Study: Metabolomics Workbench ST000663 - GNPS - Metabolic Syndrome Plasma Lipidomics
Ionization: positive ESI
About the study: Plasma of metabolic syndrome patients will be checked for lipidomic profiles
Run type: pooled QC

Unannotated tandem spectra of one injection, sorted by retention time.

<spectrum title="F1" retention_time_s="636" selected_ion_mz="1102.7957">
<peak_mz>1102.806 1021.616 1007.611 601.527 589.515 587.497 577.522 445.130 445.115 430.083 429.097 371.100 357.065 356.064</peak_mz>
<RelativeIntensity>100 12 8 16 24 8 8 13 8 9 10 22 8 15</RelativeIntensity>
</spectrum>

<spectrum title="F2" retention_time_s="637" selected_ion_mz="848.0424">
<peak_mz>830.759 746.599 602.526 602.504 601.509 576.541 575.504 574.594 574.489 551.497 550.526 549.520 548.509 547.507</peak_mz>
<RelativeIntensity>48 24 22 19 14 13 18 13 13 45 100 62 41 46</RelativeIntensity>
</spectrum>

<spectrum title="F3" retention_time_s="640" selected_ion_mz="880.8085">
<peak_mz>880.808 607.543 606.539 605.536 604.532 583.542 582.543 581.535 580.529 579.522 578.516 577.508 576.499 575.499</peak_mz>
<RelativeIntensity>100 11 18 14 9 5 8 13 18 17 14 10 6 3</RelativeIntensity>
</spectrum>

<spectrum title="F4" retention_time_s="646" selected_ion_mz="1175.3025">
<peak_mz>879.740 877.720 875.727 599.504 597.485 446.117 445.117 429.087 372.098 371.100 356.070 355.069 341.017 281.050</peak_mz>
<RelativeIntensity>30 100 22 33 34 21 60 61 28 98 22 98 22 22</RelativeIntensity>
</spectrum>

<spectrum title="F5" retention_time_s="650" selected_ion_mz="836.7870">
<peak_mz>836.796 819.767 591.552 577.521 576.506 563.537 562.528 561.750 539.539 539.522 538.522 537.522 369.343 184.070</peak_mz>
<RelativeIntensity>92 20 7 33 5 100 10 4 3 7 10 89 5 3</RelativeIntensity>
</spectrum>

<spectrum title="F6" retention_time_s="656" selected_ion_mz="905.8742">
<peak_mz>888.808 632.564 631.559 608.563 607.561 606.550 605.546 604.534 603.529 576.503 575.502</peak_mz>
<RelativeIntensity>4 9 4 42 20 32 15 100 53 6 3</RelativeIntensity>
</spectrum>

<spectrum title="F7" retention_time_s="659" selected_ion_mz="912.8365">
<peak_mz>912.827 895.801 643.588 627.518 617.586 617.560 615.568 611.537 601.498 597.478 591.571 591.558 565.546 325.313</peak_mz>
<RelativeIntensity>100 15 4 3 19 3 26 3 4 7 2 5 3 3</RelativeIntensity>
</spectrum>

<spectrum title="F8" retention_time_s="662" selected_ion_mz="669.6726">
<peak_mz>370.354 369.351 161.133 147.117</peak_mz>
<RelativeIntensity>100 71 3 3</RelativeIntensity>
</spectrum>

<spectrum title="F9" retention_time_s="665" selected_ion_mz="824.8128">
<peak_mz>807.769 764.570 764.540 593.585 579.570 579.536 565.553 551.577 551.530 537.511 537.477 523.509 369.348 184.074</peak_mz>
<RelativeIntensity>26 13 4 7 15 18 62 3 100 10 10 32 12 6</RelativeIntensity>
</spectrum>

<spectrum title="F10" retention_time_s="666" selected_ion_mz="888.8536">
<peak_mz>871.805 617.584 615.569 601.517 593.584 591.567 589.552 575.502 573.485</peak_mz>
<RelativeIntensity>24 7 56 3 100 22 9 4 21</RelativeIntensity>
</spectrum>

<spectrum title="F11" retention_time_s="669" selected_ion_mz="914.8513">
<peak_mz>914.844 897.821 645.614 643.598 619.598 617.584 615.568 599.501 571.466</peak_mz>
<RelativeIntensity>99 36 5 2 24 100 17 17 2</RelativeIntensity>
</spectrum>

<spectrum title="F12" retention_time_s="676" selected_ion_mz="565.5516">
<peak_mz>565.553 548.388 505.253 361.185 57.070</peak_mz>
<RelativeIntensity>100 6 2 2 3</RelativeIntensity>
</spectrum>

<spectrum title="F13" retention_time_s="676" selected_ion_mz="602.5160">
<peak_mz>602.523 543.215 88.114</peak_mz>
<RelativeIntensity>100 21 97</RelativeIntensity>
</spectrum>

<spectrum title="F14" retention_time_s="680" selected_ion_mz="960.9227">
<peak_mz>943.869 701.638 689.631 687.621 663.623 661.608 659.591 633.577 631.564 605.541 603.531 577.516 575.500 88.112</peak_mz>
<RelativeIntensity>3 2 3 33 32 100 23 3 5 5 56 16 15 5</RelativeIntensity>
</spectrum>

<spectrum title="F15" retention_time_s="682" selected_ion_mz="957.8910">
<peak_mz>957.885 954.677 940.810 940.760 684.599 632.535 622.935 621.606 619.572 606.552 578.497 573.464 291.231 59.064</peak_mz>
<RelativeIntensity>100 1 2 15 1 1 1 5 4 1 1 1 1 4</RelativeIntensity>
</spectrum>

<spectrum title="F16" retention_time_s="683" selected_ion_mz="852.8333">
<peak_mz>852.827 835.832 835.796 817.654 621.611 607.592 593.584 579.567 565.553 551.528 551.488 537.486 523.481 369.350</peak_mz>
<RelativeIntensity>58 3 17 3 5 14 74 100 7 5 3 18 2 4</RelativeIntensity>
</spectrum>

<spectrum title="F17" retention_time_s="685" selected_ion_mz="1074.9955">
<peak_mz>1074.987 1057.994 1057.963 1057.875 1027.835 997.785 817.765 801.725 777.732 575.499 561.521 545.486 521.491 519.476</peak_mz>
<RelativeIntensity>100 4 8 5 22 17 5 22 5 7 20 15 33 10</RelativeIntensity>
</spectrum>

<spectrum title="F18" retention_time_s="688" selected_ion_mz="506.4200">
<peak_mz>257.932 207.084 116.145 102.128 88.115 57.070</peak_mz>
<RelativeIntensity>9 11 100 6 28 3</RelativeIntensity>
</spectrum>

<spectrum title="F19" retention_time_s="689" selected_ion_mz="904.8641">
<peak_mz>904.856 887.839 647.627 645.615 631.598 619.611 617.581 607.596 605.583 604.524 603.528 593.582 575.495 561.489</peak_mz>
<RelativeIntensity>96 10 18 10 42 3 5 100 14 3 6 7 12 6</RelativeIntensity>
</spectrum>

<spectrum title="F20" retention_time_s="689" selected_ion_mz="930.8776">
<peak_mz>930.873 913.846 909.812 657.645 657.609 645.612 643.628 643.600 635.624 633.610 631.599 629.580 601.516 587.493</peak_mz>
<RelativeIntensity>93 25 3 2 3 4 2 3 32 100 60 13 22 2</RelativeIntensity>
</spectrum>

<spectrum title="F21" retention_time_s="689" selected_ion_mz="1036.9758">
<peak_mz>1036.975 1019.964 1019.938 954.837 791.743 763.739 763.709 551.498 535.503 523.472 507.472</peak_mz>
<RelativeIntensity>99 6 14 3 2 9 26 13 18 2 100</RelativeIntensity>
</spectrum>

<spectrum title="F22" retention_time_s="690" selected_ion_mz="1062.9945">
<peak_mz>1062.988 1045.969 1045.930 791.767 791.738 789.726 763.719 577.510 561.520 549.485 535.502 533.491 507.474 505.458</peak_mz>
<RelativeIntensity>100 11 3 3 2 27 3 8 2 8 24 27 24 1</RelativeIntensity>
</spectrum>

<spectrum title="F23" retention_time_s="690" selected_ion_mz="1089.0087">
<peak_mz>1089.006 1071.980 815.741 791.739 575.497 561.516 559.505 535.504 533.487</peak_mz>
<RelativeIntensity>100 16 37 5 13 1 40 64 2</RelativeIntensity>
</spectrum>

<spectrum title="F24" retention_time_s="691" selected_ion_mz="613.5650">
<peak_mz>613.567 493.250 463.427 205.193 96.098 95.085</peak_mz>
<RelativeIntensity>100 12 6 2 3 3</RelativeIntensity>
</spectrum>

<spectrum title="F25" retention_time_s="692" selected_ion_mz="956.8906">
<peak_mz>956.894 939.856 939.757 898.830 897.806 871.837 871.804 871.766 659.661 659.625 645.611 631.533 627.525 607.598</peak_mz>
<RelativeIntensity>100 36 64 42 33 16 32 20 11 84 17 15 27 27</RelativeIntensity>
</spectrum>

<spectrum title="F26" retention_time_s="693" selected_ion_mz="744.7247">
<peak_mz>744.716 727.710 709.510 603.528 371.363 261.257 245.238 245.222 217.197 207.216 203.175 189.159 184.074 165.164</peak_mz>
<RelativeIntensity>46 15 7 28 100 8 11 8 8 8 7 5 41 7</RelativeIntensity>
</spectrum>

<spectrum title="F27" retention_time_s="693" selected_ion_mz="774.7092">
<peak_mz>774.719 369.380 369.349 287.273 184.070 149.133</peak_mz>
<RelativeIntensity>38 5 100 3 13 2</RelativeIntensity>
</spectrum>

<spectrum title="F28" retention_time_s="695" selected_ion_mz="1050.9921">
<peak_mz>1050.993 1033.987 1033.954 1015.825 999.790 791.751 777.728 684.587 565.508 551.504 537.486 535.503 521.490 507.475</peak_mz>
<RelativeIntensity>100 6 13 2 2 5 37 2 2 10 6 31 75 6</RelativeIntensity>
</spectrum>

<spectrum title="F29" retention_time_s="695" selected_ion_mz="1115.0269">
<peak_mz>1115.016 1098.059 1097.998 950.881 841.765 815.760 601.520 585.506 573.488 563.539 561.524 559.509 557.492 535.500</peak_mz>
<RelativeIntensity>100 7 5 8 41 4 21 6 9 31 22 20 12 6</RelativeIntensity>
</spectrum>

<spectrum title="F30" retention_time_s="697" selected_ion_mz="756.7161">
<peak_mz>756.727 756.713 483.358 369.350 243.218 233.230 184.071 161.134 147.118</peak_mz>
<RelativeIntensity>3 4 6 100 3 2 19 3 4</RelativeIntensity>
</spectrum>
